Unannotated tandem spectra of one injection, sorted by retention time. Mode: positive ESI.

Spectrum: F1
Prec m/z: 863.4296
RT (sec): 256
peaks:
212.102|19%,
227.097|19%,
229.156|31%,
230.116|21%,
326.169|26%,
397.215|23%,
428.201|18%,
473.233|18%,
548.273|44%,
549.274|23%,
613.331|20%,
641.326|20%,
788.399|21%,
863.436|100%

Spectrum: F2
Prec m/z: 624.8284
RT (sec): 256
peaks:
116.072|100%,
171.075|51%,
217.082|55%,
230.113|70%,
244.137|53%,
245.123|70%,
263.142|53%,
328.219|47%,
342.205|57%,
344.144|87%,
344.189|64%,
360.191|49%,
429.230|56%,
617.786|48%

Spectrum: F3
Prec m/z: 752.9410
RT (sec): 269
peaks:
157.083|7%,
213.124|9%,
229.151|6%,
230.111|9%,
231.117|8%,
263.138|9%,
360.191|100%,
360.245|9%,
361.195|38%,
362.201|6%,
422.255|6%,
573.848|7%,
638.397|7%,
751.427|6%

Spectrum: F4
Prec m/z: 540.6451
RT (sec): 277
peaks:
141.099|24%,
155.116|28%,
185.167|18%,
197.129|59%,
200.141|74%,
263.139|29%,
308.201|22%,
346.181|18%,
360.193|100%,
360.239|23%,
361.190|22%,
362.200|20%,
473.245|28%,
492.314|24%

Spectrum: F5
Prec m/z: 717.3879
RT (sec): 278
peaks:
228.132|21%,
245.112|100%,
246.120|17%,
263.142|23%,
345.176|19%,
376.185|21%,
409.211|27%,
455.271|17%,
480.275|32%,
496.313|18%,
508.278|29%,
509.278|20%,
583.328|30%,
682.393|20%

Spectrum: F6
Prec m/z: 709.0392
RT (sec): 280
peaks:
183.112|11%,
200.138|100%,
201.145|15%,
228.133|33%,
245.112|25%,
425.714|9%,
467.268|9%,
600.986|8%,
601.295|12%,
632.922|8%,
632.997|25%,
633.333|13%,
633.662|15%,
633.996|11%

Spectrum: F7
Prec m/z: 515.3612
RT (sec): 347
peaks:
256.177|11%,
258.185|100%,
259.188|23%,
278.917|8%,
293.962|8%,
315.102|8%,
343.674|8%,
352.023|8%,
355.174|10%,
387.983|9%,
395.024|8%,
409.931|12%,
413.193|8%,
495.822|9%

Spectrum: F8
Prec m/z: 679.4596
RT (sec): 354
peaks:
117.091|11%,
147.075|10%,
200.153|10%,
286.939|10%,
301.218|14%,
328.701|12%,
450.484|15%,
520.770|11%,
545.105|10%,
556.465|10%,
556.761|12%,
564.074|15%,
622.873|11%,
679.457|100%

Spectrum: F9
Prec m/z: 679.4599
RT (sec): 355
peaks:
176.037|12%,
284.000|12%,
300.153|10%,
322.382|9%,
341.183|11%,
405.015|10%,
408.194|12%,
410.716|12%,
467.975|10%,
501.999|10%,
513.123|9%,
513.204|9%,
553.983|10%,
679.464|100%

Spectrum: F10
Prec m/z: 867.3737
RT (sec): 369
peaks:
273.101|2%,
284.908|2%,
437.197|4%,
452.776|3%,
453.050|2%,
453.167|100%,
453.316|3%,
454.168|31%,
455.164|12%,
455.237|3%,
456.173|5%,
466.921|2%,
777.052|2%,
795.009|2%

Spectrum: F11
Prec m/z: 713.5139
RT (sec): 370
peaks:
110.073|11%,
117.089|9%,
169.029|8%,
282.278|22%,
283.282|11%,
286.996|8%,
299.305|100%,
300.315|12%,
301.319|8%,
437.112|10%,
437.196|26%,
453.154|9%,
580.983|10%,
647.824|9%

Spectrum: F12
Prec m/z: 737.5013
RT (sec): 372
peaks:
86.095|12%,
151.012|15%,
169.022|12%,
184.984|14%,
307.994|15%,
437.195|52%,
438.201|40%,
447.977|15%,
559.156|15%,
570.243|13%,
613.802|15%,
627.425|13%,
647.026|13%,
737.505|100%

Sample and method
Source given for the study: Homo sapiens
Instrument: maXis
Preparation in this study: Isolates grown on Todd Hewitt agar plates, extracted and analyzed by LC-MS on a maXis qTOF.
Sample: material: clinical isolate from cystic fibrosis patient; medium: Todd Hewitt agar
Title: CF Strains Todd Hewitt Agar
